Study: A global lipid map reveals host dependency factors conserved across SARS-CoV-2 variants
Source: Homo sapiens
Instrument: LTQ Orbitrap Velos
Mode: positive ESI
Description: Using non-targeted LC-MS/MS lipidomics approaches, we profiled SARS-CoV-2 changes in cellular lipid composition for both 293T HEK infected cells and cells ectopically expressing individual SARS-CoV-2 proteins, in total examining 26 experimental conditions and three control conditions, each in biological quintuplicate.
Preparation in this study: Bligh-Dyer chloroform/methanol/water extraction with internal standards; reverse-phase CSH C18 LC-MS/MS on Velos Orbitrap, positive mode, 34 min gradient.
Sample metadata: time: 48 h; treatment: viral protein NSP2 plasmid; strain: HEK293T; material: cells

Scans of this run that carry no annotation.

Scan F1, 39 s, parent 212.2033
mz = [72.0996, 127.0404, 136.1531, 152.1512, 153.0914, 168.2099, 179.1740, 184.0097, 194.1937, 195.1651];
intensity = [1000, 172, 944, 156, 91, 93, 382, 152, 329, 48];

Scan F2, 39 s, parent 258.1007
mz = [92.9784, 158.0839, 180.0071, 185.0911, 186.0591, 192.1649, 225.0550, 258.0975];
intensity = [18, 19, 16, 15, 38, 16, 22, 1000];

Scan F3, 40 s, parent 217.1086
mz = [111.0047, 133.0436, 155.1252, 158.0225, 173.0892, 198.9950];
intensity = [38, 33, 620, 183, 926, 1000];

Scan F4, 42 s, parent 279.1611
mz = [141.1833, 149.1335, 167.0824, 203.1698, 205.1797, 219.0027, 221.2297, 237.2627, 247.1470, 262.1446];
intensity = [97, 634, 47, 78, 1000, 50, 278, 91, 87, 294];

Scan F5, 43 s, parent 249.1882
mz = [118.0785, 135.1483, 160.1573, 161.1604, 176.2092, 193.1824, 213.2639, 213.8774, 231.2519, 231.8616];
intensity = [122, 112, 289, 1000, 459, 125, 84, 68, 222, 35];

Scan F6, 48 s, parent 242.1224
mz = [81.0289, 123.1241, 135.1164, 182.2329, 183.1761, 207.0564, 224.2785, 225.2695];
intensity = [86, 36, 135, 306, 144, 47, 1000, 526];

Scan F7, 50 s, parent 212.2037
mz = [58.0883, 72.0778, 122.0692, 150.1012, 166.0556, 178.2079, 179.1544, 194.1073];
intensity = [150, 1000, 143, 90, 528, 607, 742, 293];

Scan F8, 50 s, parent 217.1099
mz = [109.1062, 111.1265, 125.1354, 127.9217, 129.1207, 155.0704, 173.1383, 198.9904];
intensity = [102, 163, 135, 113, 135, 665, 766, 1000];

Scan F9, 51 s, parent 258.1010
mz = [104.1404, 106.0789, 107.1065, 107.8734, 109.0141, 123.1664, 151.8224, 188.8128, 197.9771, 258.0976];
intensity = [17, 15, 16, 16, 15, 18, 18, 17, 16, 1000];

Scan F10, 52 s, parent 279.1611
mz = [90.9152, 103.8772, 128.9549, 146.8708, 211.0509, 223.1464, 265.9310];
intensity = [778, 875, 914, 873, 1000, 979, 910];

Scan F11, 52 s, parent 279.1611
mz = [149.1053, 163.0913, 167.2146, 173.1838, 205.0414, 261.2541];
intensity = [255, 60, 69, 35, 1000, 141];

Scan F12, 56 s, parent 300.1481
mz = [128.1071, 137.1408, 165.9951, 212.1739, 240.2346, 264.3305, 268.3370, 269.2939, 282.3467, 283.3409];
intensity = [41, 43, 32, 57, 122, 36, 418, 127, 276, 1000];

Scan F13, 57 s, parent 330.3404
mz = [76.9328, 185.1770, 244.9991, 248.0628, 250.9854, 253.9858, 269.3357, 288.2950, 312.2349, 313.0067];
intensity = [261, 280, 291, 254, 182, 1000, 780, 349, 397, 722];

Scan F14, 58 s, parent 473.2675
mz = [271.2005, 311.3232, 327.1351, 357.2064, 360.1705, 375.2015, 383.4264, 391.2053, 414.9522, 456.1879];
intensity = [488, 356, 531, 456, 566, 281, 404, 455, 516, 1000];

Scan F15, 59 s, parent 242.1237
mz = [86.9635, 106.0235, 149.1687, 156.1579, 160.9941, 182.1956, 206.1725, 224.1324];
intensity = [42, 208, 144, 103, 92, 409, 76, 1000];

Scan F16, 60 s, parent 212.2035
mz = [122.1174, 124.1114, 136.1474, 166.2067, 179.2213, 194.1187];
intensity = [542, 96, 715, 257, 690, 1000];

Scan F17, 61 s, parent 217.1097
mz = [155.1335, 157.0794, 158.0188, 175.0708];
intensity = [1000, 131, 37, 65];

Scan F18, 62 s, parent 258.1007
mz = [98.0513, 98.1065, 106.9676, 124.0525, 258.0973];
intensity = [16, 17, 16, 19, 1000];

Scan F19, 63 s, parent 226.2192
mz = [94.0215, 100.1332, 140.0403, 150.1444, 180.1295, 181.0158, 184.0232, 193.1966, 208.1913, 209.1611];
intensity = [183, 421, 159, 1000, 109, 491, 212, 229, 562, 346];

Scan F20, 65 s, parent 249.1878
mz = [133.1355, 147.0750, 174.9969, 176.1674, 193.1935, 203.2610];
intensity = [49, 47, 92, 1000, 76, 84];

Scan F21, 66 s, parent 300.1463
mz = [160.1690, 188.0293, 196.1851, 226.2646, 240.1936, 242.1175, 244.3070, 268.3176, 283.2907];
intensity = [86, 68, 161, 101, 64, 89, 38, 386, 1000];

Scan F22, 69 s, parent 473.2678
mz = [135.0658, 195.0837, 341.2751, 357.1138, 391.4010, 399.2984, 415.2575, 429.4183, 434.9157, 444.3706];
intensity = [261, 263, 198, 240, 251, 223, 1000, 317, 176, 385];

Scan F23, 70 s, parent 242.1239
mz = [85.0913, 132.1110, 136.1555, 142.0318, 157.0049, 206.2463, 207.2148, 225.2039];
intensity = [109, 127, 183, 90, 78, 374, 276, 1000];

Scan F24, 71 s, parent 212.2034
mz = [82.9619, 86.0256, 99.9941, 136.0112, 150.0912, 152.1592, 153.1188, 166.1690, 180.1180, 194.2264];
intensity = [116, 229, 104, 1000, 373, 103, 90, 251, 338, 606];

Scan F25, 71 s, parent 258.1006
mz = [122.9831, 174.8015, 213.0495, 219.0697, 227.7471, 258.0971];
intensity = [19, 17, 18, 22, 17, 1000];

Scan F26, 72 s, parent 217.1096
mz = [111.1524, 129.1416, 155.1180, 173.1378, 199.1584];
intensity = [48, 43, 1000, 527, 321];

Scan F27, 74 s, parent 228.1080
mz = [114.9516, 120.9836, 126.9174, 132.8442, 145.8843, 198.9668, 213.0971, 228.1066];
intensity = [23, 23, 29, 27, 30, 26, 29, 1000];

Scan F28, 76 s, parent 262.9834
mz = [103.8654, 105.0888, 109.0931, 132.0860, 136.0156, 205.0287, 217.2495, 245.2083];
intensity = [51, 304, 31, 63, 51, 122, 110, 1000];

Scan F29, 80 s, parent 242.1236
mz = [142.1661, 156.1756, 183.0547, 201.0936, 207.2188, 224.1573, 225.1770];
intensity = [336, 60, 99, 68, 52, 333, 1000];

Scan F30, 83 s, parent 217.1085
mz = [67.1010, 109.0839, 125.0615, 129.0029, 155.0997, 158.1591, 159.0798, 173.1592, 176.0289, 199.1740];
intensity = [98, 77, 74, 71, 504, 89, 57, 1000, 43, 724];

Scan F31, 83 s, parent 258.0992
mz = [124.1406, 154.8485, 215.9435, 225.0461, 238.8233, 258.0975];
intensity = [17, 20, 17, 17, 19, 1000];

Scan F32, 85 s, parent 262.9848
mz = [105.0631, 165.2094, 180.9858, 189.2366, 220.1848, 245.3113];
intensity = [350, 80, 439, 478, 100, 1000];

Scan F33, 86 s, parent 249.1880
mz = [133.1110, 135.1255, 161.0647, 163.1031, 165.1413, 175.2087, 176.1331, 191.0490, 193.0655];
intensity = [90, 122, 927, 65, 39, 132, 1000, 96, 94];

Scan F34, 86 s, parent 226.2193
mz = [86.0651, 140.1458, 141.1801, 150.0711, 167.1680, 170.0246, 180.1708, 192.2057, 193.1440, 208.1413];
intensity = [569, 159, 151, 396, 496, 172, 204, 369, 208, 1000];

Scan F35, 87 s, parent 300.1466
mz = [184.9759, 210.2445, 224.9769, 226.2234, 238.1740, 244.2149, 254.1888, 265.2073, 282.3268, 283.2667];
intensity = [158, 83, 556, 150, 241, 361, 274, 85, 737, 1000];

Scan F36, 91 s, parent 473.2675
mz = [244.2025, 269.1364, 295.3499, 371.2524, 388.2773, 390.9963, 399.1136, 455.2702, 456.4205, 458.7287];
intensity = [295, 435, 450, 542, 363, 876, 472, 598, 537, 1000];

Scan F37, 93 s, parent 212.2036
mz = [86.1161, 100.1160, 136.1724, 138.1835, 152.0615, 153.1250, 156.1650, 182.2129, 194.2162, 195.2040];
intensity = [744, 254, 126, 83, 854, 658, 606, 226, 573, 1000];

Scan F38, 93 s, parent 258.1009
mz = [136.9382, 161.1190, 169.9694, 176.9584, 188.0489, 224.9937, 258.0973];
intensity = [17, 17, 19, 17, 16, 21, 1000];

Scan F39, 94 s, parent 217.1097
mz = [111.0447, 117.8421, 155.0715, 173.0823, 217.1080];
intensity = [125, 29, 405, 273, 1000];

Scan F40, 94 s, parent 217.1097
mz = [111.1376, 129.1277, 143.1178, 155.1151, 158.0595, 173.1480, 199.0777];
intensity = [320, 56, 47, 527, 101, 541, 1000];

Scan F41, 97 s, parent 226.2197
mz = [136.0188, 150.0952, 154.0921, 168.1524, 192.0853, 193.0540, 194.2062, 198.1407, 208.2202, 209.2664];
intensity = [365, 404, 339, 381, 1000, 427, 602, 156, 336, 322];

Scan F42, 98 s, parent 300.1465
mz = [186.0390, 210.2048, 219.0401, 228.2606, 247.2725, 258.1943, 268.3063, 282.3202, 283.2152, 290.7739];
intensity = [115, 135, 113, 181, 129, 150, 516, 1000, 518, 260];

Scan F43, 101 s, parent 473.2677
mz = [269.1879, 332.9323, 354.0192, 363.3891, 381.1904, 385.1074, 390.9786, 455.3947, 456.2177, 464.8734];
intensity = [374, 404, 482, 725, 389, 822, 1000, 509, 865, 868];

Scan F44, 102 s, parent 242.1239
mz = [82.9991, 102.0898, 182.0508, 206.2597, 207.1897, 214.2729, 225.1497];
intensity = [85, 132, 386, 110, 660, 78, 1000];

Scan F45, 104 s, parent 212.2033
mz = [86.0860, 136.0487, 141.1745, 149.8496, 152.0810, 152.9623, 154.1862, 180.1678, 190.9524, 195.1693];
intensity = [795, 552, 199, 156, 220, 1000, 325, 225, 419, 181];

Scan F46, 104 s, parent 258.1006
mz = [100.0138, 101.8947, 134.9524, 142.1883, 143.1558, 182.1284, 204.0680, 216.0845, 258.0974];
intensity = [20, 17, 17, 19, 20, 17, 16, 19, 1000];

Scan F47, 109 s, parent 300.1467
mz = [115.9882, 123.1552, 211.2076, 240.2099, 244.2507, 264.3226, 271.2318, 282.2575, 283.2734, 284.2955];
intensity = [49, 72, 134, 234, 168, 355, 374, 1000, 844, 58];

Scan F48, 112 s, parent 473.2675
mz = [227.1816, 357.3224, 367.2959, 384.3231, 385.2030, 391.0469, 391.7838, 430.2036, 436.4930, 439.4479];
intensity = [304, 444, 301, 488, 434, 1000, 566, 365, 331, 878];

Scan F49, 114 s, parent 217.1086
mz = [129.0258, 130.1674, 157.1375, 173.1459, 176.0199, 199.2304, 200.1962];
intensity = [115, 216, 89, 1000, 76, 597, 60];

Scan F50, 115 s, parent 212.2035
mz = [124.0092, 126.1543, 130.0695, 141.1129, 150.1555, 180.2068, 194.1799, 195.2488];
intensity = [207, 223, 186, 378, 70, 254, 1000, 150];

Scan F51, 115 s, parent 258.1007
mz = [101.9455, 104.1242, 117.8703, 118.1285, 122.9040, 147.8395, 166.8936, 258.0973];
intensity = [22, 20, 18, 23, 20, 20, 19, 1000];

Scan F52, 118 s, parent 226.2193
mz = [71.0269, 150.1482, 152.1592, 180.1649, 181.1315, 182.1368, 193.2246, 194.1928, 208.0784, 210.0030];
intensity = [416, 1000, 173, 457, 441, 245, 812, 712, 666, 624];

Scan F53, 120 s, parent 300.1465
mz = [126.0312, 174.0474, 216.9905, 241.1875, 242.8156, 268.2775, 269.3251, 273.2336, 281.0957, 283.2001];
intensity = [214, 161, 308, 360, 102, 1000, 445, 178, 184, 716];

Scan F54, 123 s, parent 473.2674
mz = [221.1847, 237.0904, 239.2213, 325.2190, 411.8486, 415.3528, 429.1856, 446.9445, 455.3795, 456.3570];
intensity = [277, 504, 315, 237, 687, 426, 254, 223, 1000, 374];

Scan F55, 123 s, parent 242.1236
mz = [103.0838, 106.0668, 130.9247, 134.9043, 192.9124, 213.8476, 224.1660, 225.9448, 242.1219];
intensity = [14, 16, 16, 23, 16, 14, 26, 14, 1000];

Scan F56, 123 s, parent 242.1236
mz = [68.9164, 142.1030, 160.1845, 168.0763, 184.1073, 211.2374, 224.2174, 225.2590];
intensity = [60, 171, 243, 46, 59, 73, 1000, 587];

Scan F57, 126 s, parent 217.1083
mz = [130.0638, 155.0087, 173.1707, 199.0269, 200.0975];
intensity = [108, 466, 586, 1000, 56];

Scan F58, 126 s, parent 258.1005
mz = [105.9476, 120.8895, 140.0042, 142.1595, 165.8751, 170.0074, 179.1563, 228.2644, 235.0003, 258.0975];
intensity = [23, 20, 21, 21, 21, 30, 22, 23, 21, 1000];

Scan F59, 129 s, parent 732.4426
mz = [184.0417, 350.7624, 413.1204, 487.1338, 489.1418, 648.2297, 675.2151, 706.0257, 715.1135, 720.4859];
intensity = [1000, 207, 198, 131, 192, 316, 162, 264, 822, 124];

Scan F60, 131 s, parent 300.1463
mz = [188.1943, 231.2251, 268.0763, 269.3324, 281.2973, 282.3038, 283.2271];
intensity = [101, 170, 480, 175, 245, 755, 1000];

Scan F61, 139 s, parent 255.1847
mz = [88.0847, 127.9838, 138.1080, 155.0726, 183.1401, 195.1104, 196.0644, 209.2539, 227.1321, 237.3009];
intensity = [37, 188, 48, 476, 54, 210, 214, 152, 250, 1000];

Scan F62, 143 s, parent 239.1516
mz = [118.8602, 133.0867, 151.0979, 177.1131, 195.1242, 202.1807, 239.1497];
intensity = [36, 1000, 87, 143, 137, 31, 428];

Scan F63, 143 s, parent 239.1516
mz = [133.1156, 151.1716, 177.1431, 195.1392, 221.1956];
intensity = [1000, 217, 321, 79, 205];

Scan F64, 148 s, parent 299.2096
mz = [153.1600, 155.0521, 198.0881, 199.0941, 239.2074, 256.2202, 267.2175, 268.2727, 281.2303, 282.1418];
intensity = [62, 132, 1000, 159, 56, 124, 116, 55, 165, 57];

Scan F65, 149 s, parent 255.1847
mz = [105.0857, 113.1340, 139.1647, 155.1553, 173.0441, 187.0542, 195.1651, 196.1691, 199.2289, 237.2634];
intensity = [98, 139, 125, 457, 492, 755, 293, 198, 130, 1000];

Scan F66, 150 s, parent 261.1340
mz = [105.0016, 111.1409, 199.2514, 205.1933, 215.2546, 216.0434, 225.1118, 229.1093, 243.1629, 244.3008];
intensity = [193, 164, 298, 215, 382, 276, 397, 559, 1000, 337];

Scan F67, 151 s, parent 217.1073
mz = [109.0923, 155.0984, 173.2096, 199.1075];
intensity = [80, 724, 994, 1000];

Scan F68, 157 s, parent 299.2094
mz = [155.1843, 198.1285, 199.1326, 256.2423, 267.2375, 268.2805, 271.2986, 281.2029, 282.2171];
intensity = [126, 1000, 32, 87, 169, 34, 46, 36, 35];

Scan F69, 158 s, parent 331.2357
mz = [185.1128, 187.1799, 199.1517, 256.2114];
intensity = [1000, 87, 223, 101];

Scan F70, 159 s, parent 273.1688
mz = [89.9107, 98.0943, 151.0628, 191.1953, 199.1614, 213.0829, 241.1412, 242.9805, 245.2230, 255.2419];
intensity = [246, 233, 443, 740, 873, 223, 303, 207, 463, 1000];

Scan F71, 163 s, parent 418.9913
mz = [90.9769, 104.9928, 172.9808, 186.9965, 254.9840, 268.9994];
intensity = [36, 617, 239, 1000, 73, 108];

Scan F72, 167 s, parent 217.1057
mz = [85.0962, 86.0835, 141.1735, 154.9737, 158.0012, 173.1452, 189.1411, 199.1492];
intensity = [177, 64, 120, 490, 48, 1000, 50, 591];

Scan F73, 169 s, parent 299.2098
mz = [155.1386, 198.1478, 199.1409, 255.2586, 256.2528, 267.2672];
intensity = [122, 1000, 68, 38, 76, 144];

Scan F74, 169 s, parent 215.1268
mz = [127.0759, 151.0497, 171.1673, 198.2041];
intensity = [1000, 51, 482, 196];

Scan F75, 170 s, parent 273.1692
mz = [86.0506, 149.1038, 155.2005, 171.1374, 185.1069, 187.1723, 201.1676, 238.2176, 255.2834, 256.1983];
intensity = [117, 56, 41, 139, 32, 118, 82, 86, 1000, 71];

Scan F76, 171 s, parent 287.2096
mz = [177.1900, 189.2195, 204.9455, 213.1293, 229.1169, 241.3007, 244.1662, 250.9402, 255.1829, 269.1781];
intensity = [274, 67, 149, 117, 85, 74, 167, 79, 1000, 417];

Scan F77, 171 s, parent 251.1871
mz = [117.0913, 128.9543, 173.9578, 175.1357];
intensity = [118, 1000, 44, 66];

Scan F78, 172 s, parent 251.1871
mz = [59.0071, 117.1311, 123.0549, 129.0045, 129.9517, 175.1585, 193.0193, 195.0490, 233.2061];
intensity = [247, 740, 166, 388, 35, 1000, 120, 78, 283];

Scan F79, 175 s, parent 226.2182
mz = [114.0734, 141.1135, 155.2042, 167.1542, 180.9250, 183.1857, 193.2497, 198.0689, 208.2283, 209.2046];
intensity = [81, 102, 126, 279, 270, 150, 86, 149, 1000, 338];

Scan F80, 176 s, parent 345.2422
mz = [104.9929, 116.0714, 117.0745, 199.1456, 200.1487, 201.1631, 202.1642, 203.1666, 262.9820, 345.2412];
intensity = [284, 207, 147, 180, 241, 500, 813, 789, 259, 1000];

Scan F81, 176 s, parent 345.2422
mz = [159.0880, 200.1514, 201.1699, 202.1792, 203.1875, 263.0168, 327.2744, 328.3530];
intensity = [49, 127, 679, 780, 1000, 134, 69, 59];

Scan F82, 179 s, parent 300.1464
mz = [105.1134, 129.1653, 130.1314, 198.2061, 199.1681, 231.1206, 254.2693, 268.3127, 272.2930, 282.8672];
intensity = [76, 118, 115, 188, 98, 76, 111, 259, 190, 1000];

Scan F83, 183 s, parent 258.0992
mz = [129.0142, 165.9542, 245.9801, 258.0984];
intensity = [15, 18, 21, 1000];

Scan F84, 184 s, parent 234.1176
mz = [118.1117, 172.1197, 174.2145];
intensity = [77, 1000, 666];

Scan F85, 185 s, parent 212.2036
mz = [72.0734, 84.0534, 129.9832, 138.0828, 140.1482, 142.1207, 152.1609, 178.1793, 179.1393, 194.2319];
intensity = [664, 222, 379, 153, 120, 164, 182, 122, 143, 1000];

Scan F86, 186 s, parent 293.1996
mz = [101.0925, 129.0816, 177.0690, 235.1832, 237.1179, 265.2335, 275.2544];
intensity = [1000, 48, 39, 48, 190, 63, 131];

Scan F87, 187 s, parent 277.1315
mz = [149.1108, 151.1060, 157.1333, 203.1434, 207.2171, 219.2758, 235.2480, 245.0580, 249.2349, 259.2463];
intensity = [64, 66, 99, 1000, 37, 89, 68, 42, 37, 118];

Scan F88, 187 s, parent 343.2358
mz = [199.1519, 201.1302, 282.2417, 283.2849, 299.2799, 325.3654];
intensity = [123, 562, 1000, 43, 48, 81];

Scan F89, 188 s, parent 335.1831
mz = [177.1790, 227.2247, 241.1786, 248.2523, 250.1469, 264.3224, 275.1335, 293.7498, 299.2949, 307.7066];
intensity = [690, 723, 534, 708, 500, 604, 1000, 803, 935, 612];

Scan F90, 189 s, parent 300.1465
mz = [165.1494, 184.1246, 208.1785, 214.2517, 216.1739, 226.1551, 255.1079, 264.3325, 268.2527, 282.0712];
intensity = [94, 98, 344, 89, 92, 90, 106, 99, 375, 1000];

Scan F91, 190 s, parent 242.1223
mz = [146.0148, 148.0381, 153.1297, 182.1920, 205.1412, 207.0924, 215.0851, 224.2456, 225.1861, 233.2474];
intensity = [94, 69, 78, 126, 90, 167, 381, 1000, 933, 281];

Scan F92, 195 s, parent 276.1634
mz = [119.0897, 144.1640, 147.1933, 171.0873, 208.1828, 218.2430, 232.0751, 241.2362];
intensity = [57, 71, 240, 452, 237, 1000, 279, 307];

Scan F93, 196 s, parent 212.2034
mz = [107.0606, 112.0444, 121.9773, 126.1142, 136.1537, 152.1449, 154.0604, 183.9873, 194.2420, 195.1736];
intensity = [1000, 60, 230, 366, 489, 184, 33, 179, 350, 897];

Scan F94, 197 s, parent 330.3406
mz = [105.9248, 186.0591, 317.7821, 330.3383];
intensity = [10, 20, 12, 1000];

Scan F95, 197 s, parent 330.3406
mz = [88.0977, 175.1906, 238.2638, 245.1343, 248.9640, 255.8140, 263.0993, 271.0494, 298.1450, 299.3657];
intensity = [194, 282, 263, 310, 167, 509, 223, 309, 1000, 287];

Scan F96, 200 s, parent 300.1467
mz = [58.9489, 80.8985, 114.1270, 137.0800, 165.1773, 190.0768, 198.1385, 254.3131, 282.2856, 291.7133];
intensity = [209, 210, 347, 158, 147, 174, 151, 211, 1000, 507];

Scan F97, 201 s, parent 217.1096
mz = [130.1077, 135.0432, 155.0725, 173.1064, 199.0822];
intensity = [34, 50, 1000, 996, 960];

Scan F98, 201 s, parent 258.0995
mz = [92.9049, 166.9657, 172.8026, 174.8918, 201.7593, 245.2507, 258.0976];
intensity = [21, 39, 22, 21, 21, 21, 1000];

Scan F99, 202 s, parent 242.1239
mz = [122.0251, 203.0303, 224.1646, 242.1221];
intensity = [14, 14, 26, 1000];

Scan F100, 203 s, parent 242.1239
mz = [183.1855, 207.2390, 223.1588, 224.2819, 225.2005];
intensity = [49, 805, 38, 792, 1000];

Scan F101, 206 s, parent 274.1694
mz = [168.0079, 187.1334, 213.2614, 216.2626, 228.2606, 241.2123, 255.2156, 256.1689, 257.1290];
intensity = [89, 120, 201, 411, 380, 40, 49, 1000, 885];

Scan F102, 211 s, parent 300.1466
mz = [81.1027, 95.0223, 109.0231, 197.9547, 210.8511, 226.1860, 243.2008, 281.2976, 282.3166, 283.2172];
intensity = [302, 329, 316, 557, 324, 431, 372, 304, 799, 1000];

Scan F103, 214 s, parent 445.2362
mz = [164.9253, 341.0106, 360.3267, 362.9650, 387.2629, 418.8094, 427.7552, 428.4642, 429.2285, 436.7289];
intensity = [57, 123, 90, 515, 82, 92, 202, 401, 1000, 168];

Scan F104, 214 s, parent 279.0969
mz = [89.0413, 129.1131, 133.1506, 149.0436, 173.1367, 177.1530, 195.1364, 205.0360, 243.2553, 261.2938];
intensity = [232, 158, 454, 270, 322, 263, 1000, 371, 170, 319];

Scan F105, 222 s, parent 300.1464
mz = [181.2167, 215.1743, 227.2578, 228.2166, 230.0638, 253.2631, 258.1974, 265.3193, 280.7082, 282.3076];
intensity = [240, 174, 96, 205, 253, 160, 157, 282, 60, 1000];

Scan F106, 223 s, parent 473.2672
mz = [227.1521, 269.1342, 300.0577, 360.8155, 391.2241, 415.3133, 417.3154, 439.3420, 455.3898, 456.4380];
intensity = [201, 132, 205, 190, 151, 262, 197, 125, 154, 1000];

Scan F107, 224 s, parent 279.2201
mz = [85.1051, 89.0295, 129.1321, 133.0247, 173.1026, 177.0711, 195.1213, 205.1375, 217.1461, 235.1414];
intensity = [67, 411, 45, 250, 399, 267, 1000, 41, 111, 69];

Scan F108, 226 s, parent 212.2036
mz = [58.0688, 75.0680, 86.1235, 140.1301, 141.0624, 150.1666, 152.1217, 153.1523, 195.1799];
intensity = [249, 251, 690, 560, 421, 42, 270, 305, 1000];

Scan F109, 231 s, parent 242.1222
mz = [100.0836, 142.0666, 167.1262, 185.0762, 196.1573, 200.1409, 224.2425, 225.2386];
intensity = [47, 132, 150, 45, 138, 119, 387, 1000];

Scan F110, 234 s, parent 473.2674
mz = [312.1438, 335.3407, 377.3408, 410.7383, 413.0422, 415.1625, 416.0434, 455.1105, 456.4827, 464.3521];
intensity = [279, 279, 156, 214, 199, 1000, 226, 246, 472, 163];

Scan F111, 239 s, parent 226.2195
mz = [72.0720, 86.1181, 136.1392, 138.0251, 150.1392, 166.1135, 167.1849, 191.0974, 192.2160, 209.1895];
intensity = [260, 495, 277, 475, 262, 222, 569, 139, 249, 1000];

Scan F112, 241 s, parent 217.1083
mz = [129.0814, 155.1272, 157.0209, 173.0917, 199.1618];
intensity = [120, 801, 224, 1000, 504];

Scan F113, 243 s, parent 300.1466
mz = [169.1015, 198.2318, 200.1389, 207.1921, 225.2214, 243.0951, 268.0684, 271.1892, 273.7491, 283.3539];
intensity = [124, 222, 286, 160, 116, 205, 661, 312, 117, 1000];

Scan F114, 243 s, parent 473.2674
mz = [238.1020, 239.0901, 267.1352, 330.0547, 354.7739, 357.1614, 367.1612, 391.0253, 400.2350, 415.1523];
intensity = [362, 279, 254, 281, 263, 610, 297, 1000, 352, 354];

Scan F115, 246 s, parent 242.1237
mz = [182.0088, 183.1656, 207.1516, 225.1880];
intensity = [86, 117, 220, 1000];

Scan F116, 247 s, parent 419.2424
mz = [126.8816, 293.3108, 303.0961, 335.1736, 337.1882, 359.2809, 361.1831, 401.3005, 402.4824, 410.8240];
intensity = [410, 1000, 456, 312, 396, 676, 380, 554, 301, 797];

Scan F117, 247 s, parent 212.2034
mz = [84.9344, 123.0051, 136.0809, 140.1299, 152.1360, 153.1308, 158.1995, 179.1924, 194.1765, 195.1432];
intensity = [120, 241, 933, 899, 385, 171, 170, 488, 1000, 986];

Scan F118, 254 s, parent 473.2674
mz = [327.0984, 331.3494, 341.1031, 345.1621, 349.3391, 358.3037, 399.2036, 413.1181, 415.4021, 455.2461];
intensity = [300, 388, 386, 386, 400, 310, 309, 879, 362, 1000];
